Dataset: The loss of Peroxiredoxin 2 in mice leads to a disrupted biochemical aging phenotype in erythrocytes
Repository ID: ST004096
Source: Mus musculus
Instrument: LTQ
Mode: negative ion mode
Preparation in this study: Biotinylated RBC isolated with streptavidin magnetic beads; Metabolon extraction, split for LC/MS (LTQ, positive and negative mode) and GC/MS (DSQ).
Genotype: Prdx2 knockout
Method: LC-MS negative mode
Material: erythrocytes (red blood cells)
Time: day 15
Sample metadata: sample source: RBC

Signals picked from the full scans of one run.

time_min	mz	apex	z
0.68	418.1	1.6e4	-
0.68	480.6	1.6e4	-
0.68	454.6	1.6e4	-
0.68	638.5	1.5e4	-
0.68	586.3	1.5e4	-
0.68	145.0	3.8e5	-
0.68	244.8	1.8e5	1
0.68	228.8	1.2e5	-
0.68	344.6	9.2e4	-
0.68	260.8	8.6e4	-
0.68	366.6	8.4e4	1
0.68	350.7	5.8e4	-
0.68	328.6	5.8e4	-
0.68	382.5	5.3e4	-
0.68	173.0	4.9e4	-
0.68	472.5	4.8e4	1
0.68	450.6	4.4e4	-
0.68	388.7	4.4e4	-
0.68	360.6	4.2e4	-
0.68	163.1	4.1e4	-
0.68	250.8	3.7e4	-
0.68	466.6	3.6e4	1
0.68	282.8	3.5e4	-
0.68	334.6	3.3e4	-
0.68	404.6	3.3e4	1
0.68	150.3	3.1e4	-
0.68	527.5	3.0e4	-
0.68	482.5	2.9e4	-
0.68	516.6	2.9e4	-
0.68	456.7	2.8e4	-
0.68	484.6	2.7e4	-
0.68	451.9	2.6e4	-
0.68	434.7	2.6e4	-
0.68	490.5	2.5e4	-
0.68	356.7	2.5e4	-
0.68	549.9	2.4e4	-
0.68	450.0	2.4e4	-
0.68	428.1	2.4e4	-
0.68	458.5	2.4e4	-
0.68	444.5	2.3e4	-
0.68	576.4	2.3e4	-
0.68	340.7	2.3e4	-
0.68	532.7	2.3e4	-
0.68	324.7	2.3e4	-
0.68	550.7	2.2e4	-
0.68	512.6	2.1e4	-
0.68	645.5	2.1e4	-
0.68	582.2	2.1e4	-
0.68	439.9	2.1e4	-
0.68	528.7	2.1e4	-
0.68	530.6	2.0e4	-
0.68	256.4	2.0e4	-
0.68	624.0	2.0e4	-
0.68	504.5	2.0e4	-
0.68	606.2	1.9e4	-
0.68	544.3	1.9e4	-
0.68	542.3	1.9e4	-
0.68	362.1	1.9e4	-
0.68	445.6	1.8e4	-
0.68	564.7	1.8e4	-
0.68	626.6	1.7e4	-
0.68	580.9	1.7e4	-
0.68	743.4	1.7e4	-
0.68	493.7	1.7e4	-
0.68	579.7	1.7e4	-
0.68	631.3	1.7e4	-
0.68	478.4	1.7e4	-
0.68	551.7	1.7e4	-
0.68	518.6	1.6e4	-
0.68	492.6	1.6e4	-
0.68	574.3	1.6e4	-
0.68	131.2	1.6e4	-
0.68	812.3	1.6e4	-
0.68	419.8	1.6e4	-
0.69	151.0	2.0e5	1
0.69	135.0	1.5e5	-
0.69	129.1	5.5e4	-
0.69	426.1	4.5e4	-
0.69	106.4	3.7e4	-
0.69	179.0	3.6e4	-
0.69	105.1	3.4e4	-
0.69	382.7	2.9e4	1
0.69	189.1	2.6e4	-
0.69	669.6	2.5e4	-
0.69	132.1	2.5e4	-
0.69	575.6	2.4e4	1
0.69	529.5	2.4e4	-
0.69	122.1	2.3e4	-
0.69	651.9	2.3e4	-
0.69	659.8	2.3e4	-
0.69	591.6	2.3e4	-
0.69	636.3	2.2e4	-
0.69	653.6	2.1e4	-
0.69	586.9	2.1e4	-
0.69	651.1	2.0e4	-
0.69	692.5	2.0e4	-
0.69	676.0	2.0e4	-
0.69	723.1	1.9e4	-
0.69	101.2	1.9e4	-
0.69	103.2	1.9e4	-
0.69	662.0	1.8e4	-
0.69	570.3	1.8e4	-
0.69	597.6	1.8e4	-
0.69	476.6	1.8e4	-
0.69	545.6	1.8e4	-
0.69	673.9	1.7e4	-
0.69	539.7	1.7e4	-
0.69	414.0	1.7e4	-
0.69	641.4	1.7e4	-
0.69	117.1	1.7e4	-
0.69	647.5	1.7e4	-
0.69	731.7	1.7e4	-
0.69	615.1	1.6e4	-
0.69	745.4	1.6e4	-
0.69	794.9	1.6e4	1
0.69	526.6	1.6e4	-
0.69	661.0	1.6e4	-
0.69	609.5	1.6e4	-
0.69	806.2	1.6e4	-
0.69	768.3	1.6e4	-
0.69	559.3	1.5e4	-
0.69	668.5	1.5e4	-
0.69	621.3	1.5e4	-
0.70	276.2	3.2e4	-
0.70	553.6	3.0e4	-
0.70	491.7	2.8e4	-
0.70	697.2	2.7e4	-
0.70	718.6	1.9e4	-
0.70	752.6	1.9e4	-
0.70	687.3	1.8e4	-
0.70	744.3	1.7e4	-
0.70	607.6	1.7e4	-
0.70	262.9	1.6e4	-
0.70	758.9	1.6e4	-
0.70	677.7	1.6e4	-
0.70	675.4	1.6e4	-
0.70	559.7	1.6e4	-
0.70	546.6	1.6e4	-
0.70	713.0	1.6e4	-
0.70	843.6	1.6e4	1
0.70	605.4	1.6e4	-
0.70	898.8	1.6e4	-
0.70	590.1	1.6e4	-
0.70	465.8	1.6e4	-
0.71	232.1	2.0e5	1
0.71	222.1	1.6e5	1
0.71	270.0	1.6e5	1
0.71	411.0	7.7e4	1
0.71	184.3	5.0e4	-
0.71	268.0	4.6e4	-
0.71	372.1	3.9e4	-
0.71	353.9	3.6e4	-
0.71	221.0	3.6e4	-
0.71	124.2	3.5e4	-
0.71	252.0	3.4e4	-
0.71	453.6	2.9e4	-
0.71	578.7	2.6e4	-
0.71	385.7	2.5e4	-
0.71	510.5	2.4e4	-
0.71	853.5	2.3e4	-
0.71	516.9	2.2e4	-
0.71	167.2	2.2e4	-
0.71	688.5	2.1e4	-
0.71	366.0	2.1e4	-
0.71	681.3	2.1e4	-
0.71	475.6	2.1e4	-
0.71	618.9	2.1e4	-
0.71	593.6	2.0e4	-
0.71	655.8	2.0e4	-
0.71	699.5	1.9e4	-
0.71	794.2	1.9e4	-
0.71	331.8	1.8e4	-
0.71	531.8	1.7e4	-
0.71	704.6	1.6e4	1
0.71	636.7	1.6e4	-
0.71	690.8	1.6e4	-
0.71	646.4	1.5e4	-
0.71	761.8	1.5e4	-
0.71	765.3	1.5e4	1
0.71	778.6	1.5e4	-
0.71	186.1	1.2e6	1
0.71	185.3	2.8e5	-
0.71	285.9	1.2e5	1
0.71	373.1	1.1e5	1
0.71	224.2	5.1e4	-
0.71	269.2	5.1e4	-
0.71	369.8	4.8e4	1
0.71	469.6	4.4e4	1
0.71	219.1	4.3e4	-
0.71	231.1	3.9e4	-
0.71	395.1	3.7e4	-
0.71	594.8	3.1e4	-
0.71	653.0	2.5e4	-
0.71	230.0	2.4e4	-
0.71	410.0	2.4e4	-
0.71	433.0	2.3e4	-
0.71	491.5	2.3e4	-
0.71	391.8	2.3e4	-
0.71	494.7	2.3e4	-
0.71	368.8	2.2e4	-
0.71	720.6	2.1e4	-
0.71	254.2	2.1e4	-
0.71	680.1	2.1e4	-
0.71	511.0	2.0e4	-
0.71	873.4	1.9e4	-
0.71	640.3	1.9e4	-
0.71	710.3	1.8e4	-
0.71	569.1	1.8e4	-
0.71	823.1	1.8e4	-
0.71	485.7	1.7e4	-
0.71	762.8	1.7e4	1
0.71	592.7	1.7e4	-
0.71	694.5	1.7e4	-
0.71	842.0	1.7e4	-
0.71	858.0	1.7e4	-
0.71	737.3	1.6e4	-
0.72	284.9	3.5e4	-
0.72	407.8	2.4e4	-
0.72	700.5	2.2e4	-
0.72	604.3	2.1e4	-
0.72	835.4	2.1e4	-
0.72	183.2	2.1e4	-
0.72	490.9	2.1e4	-
0.72	755.8	1.9e4	-
0.72	616.9	1.9e4	-
0.72	676.6	1.8e4	-
0.72	728.5	1.7e4	-
0.72	596.9	1.7e4	-
0.72	732.9	1.6e4	-
0.72	738.5	1.6e4	-
0.72	657.7	1.6e4	-
0.73	307.9	4.0e4	-
0.73	678.8	2.2e4	-
0.73	695.2	2.2e4	-
0.73	685.8	2.2e4	-
0.73	767.4	2.0e4	-
0.73	385.0	1.9e4	-
0.73	508.0	1.7e4	-
0.73	260.1	2.6e4	-
0.73	323.9	1.9e4	-
0.73	591.7	1.6e4	-
0.73	552.9	1.6e4	-
0.74	161.0	2.8e5	1
0.74	307.2	2.8e4	-
0.74	282.5	2.4e4	-
0.76	306.1	1.3e5	-
0.76	344.1	3.9e4	-
0.76	173.2	3.1e4	-
0.77	130.2	2.8e4	-
0.77	346.1	1.4e5	1
0.77	355.1	4.4e4	1
0.77	354.3	2.5e4	-
0.80	107.0	7.9e4	-
0.80	253.1	1.5e4	-
0.81	149.1	5.2e4	-
0.81	148.4	1.9e4	-
0.83	113.1	2.8e4	-
0.89	288.1	4.5e4	1
1.00	127.2	1.5e4	-
1.11	151.1	3.9e5	1
1.21	135.1	5.6e4	-
1.28	168.0	8.8e4	1
1.32	661.9	1.5e6	1
1.32	993.6	3.8e4	-
1.38	222.8	2.7e4	-
1.39	218.1	4.3e4	1
1.41	179.0	3.7e4	1
1.41	133.2	8.8e5	1
1.44	224.1	3.6e4	1
1.52	138.1	8.4e4	-
1.63	121.1	5.1e4	-
1.79	435.0	6.3e4	1
1.83	193.1	1.7e4	-
1.89	240.1	6.0e4	1
1.89	435.0	3.1e4	1
1.90	172.2	7.1e5	1
1.90	345.0	2.1e4	1
1.90	218.0	1.6e4	-
1.90	233.9	1.6e4	1
1.91	171.4	5.6e4	-
1.94	223.2	1.6e4	1
2.14	208.1	1.9e6	1
2.14	417.0	3.1e5	1
2.14	253.9	6.4e4	-
2.14	625.7	5.3e4	1
2.15	624.7	2.7e4	-
2.20	359.1	2.0e4	1
2.52	115.2	3.6e4	-
2.67	123.0	6.7e4	-
2.77	178.1	1.8e4	-
2.85	213.0	5.7e4	-
2.85	274.8	4.3e4	1
2.90	198.1	2.7e6	1
2.90	396.8	1.7e5	1
2.90	398.8	1.1e5	1
2.90	259.8	5.2e4	-
2.90	243.8	4.7e4	1
2.90	122.4	2.0e4	-
2.90	396.2	1.8e4	-
2.90	245.8	1.7e4	1
2.90	233.9	1.7e4	1
2.90	260.9	1.6e4	-
2.90	259.0	1.6e4	-
2.90	419.1	1.6e4	1
2.90	261.8	1.5e4	1
3.04	122.4	2.4e4	-
3.07	226.0	2.3e4	-
3.13	462.2	1.6e4	1
3.13	242.0	4.5e5	1
3.13	244.0	4.2e5	1
3.13	486.7	4.4e4	1
3.13	484.7	2.2e4	-
3.13	488.7	1.8e4	1
3.65	143.2	4.4e4	-
3.73	122.4	1.8e4	-
3.75	106.5	2.1e4	-
3.81	281.2	4.6e4	-
3.94	150.1	2.0e4	-
3.96	242.3	1.7e4	-
4.00	106.4	2.2e4	-
4.03	317.4	3.0e4	-
4.04	158.3	4.8e6	1
4.04	157.5	7.4e5	-
4.04	156.5	8.6e4	-
4.04	204.1	4.8e4	1
4.04	314.8	2.4e4	-
4.04	219.1	1.6e4	-
4.09	143.2	7.5e4	1
4.09	604.1	3.3e4	1
4.26	253.1	1.8e4	-
4.36	512.3	1.9e4	1
4.37	229.1	3.5e4	-
4.54	211.2	3.3e4	-
4.59	157.2	1.3e5	-
4.64	293.1	1.6e5	1
4.68	243.2	3.6e5	1
4.72	305.1	4.3e4	1
4.79	424.8	6.7e4	1
4.79	362.9	3.3e4	1
4.81	311.1	2.3e4	-
4.83	299.3	1.7e4	1
4.84	313.2	4.3e4	1
4.92	190.3	7.4e6	1
4.92	189.5	2.0e6	-
4.92	188.5	1.7e5	-
4.92	236.1	4.5e4	1
4.92	381.1	4.4e4	1
4.92	380.1	2.0e4	-
4.93	257.3	2.9e4	1
4.93	187.3	2.1e4	-
4.95	171.2	7.3e4	-
4.95	297.2	2.2e5	1
4.96	311.2	1.5e4	-
5.00	645.1	2.7e4	1
5.00	339.2	2.4e4	1
5.01	474.7	7.7e4	1
5.01	412.9	2.8e4	1
5.04	257.3	2.3e4	-
5.06	211.1	2.5e4	-
5.06	407.3	1.8e4	1
5.06	279.2	7.1e4	1
5.06	447.2	2.2e4	-
5.07	271.3	5.2e4	1
5.07	316.3	1.6e4	-
5.07	106.1	1.6e4	-
5.07	292.0	1.5e4	-
5.08	311.3	2.3e4	-
5.08	299.3	2.2e4	1
5.08	339.2	7.6e4	1
5.10	330.9	2.8e4	-
5.11	317.6	3.8e4	-
5.11	377.7	3.2e4	1
5.11	341.2	1.9e4	-
5.11	338.1	3.8e4	-
5.12	277.2	5.1e5	1
5.12	194.2	4.5e4	-
5.12	185.2	3.5e4	-
5.12	337.4	2.0e4	-
5.13	149.2	6.6e4	-
5.14	249.2	1.4e5	1
5.14	310.8	1.1e5	-
5.14	263.2	2.0e4	1
5.14	301.0	2.0e4	1
5.15	742.2	4.7e4	1
5.15	325.2	3.4e4	1
5.16	362.8	2.8e4	-
5.17	317.2	3.0e5	-
5.17	378.5	3.8e4	1
5.17	367.3	6.0e4	1
5.17	818.2	2.6e4	-
5.20	402.1	2.6e4	-
5.20	463.6	2.2e4	-
5.20	305.3	1.5e4	-
5.20	222.4	2.4e4	-
5.20	241.2	1.8e4	-
5.21	381.3	2.4e5	1
5.21	146.2	2.1e4	-
5.21	424.6	1.8e4	-
5.21	363.1	1.8e4	-
5.22	199.2	3.0e5	1
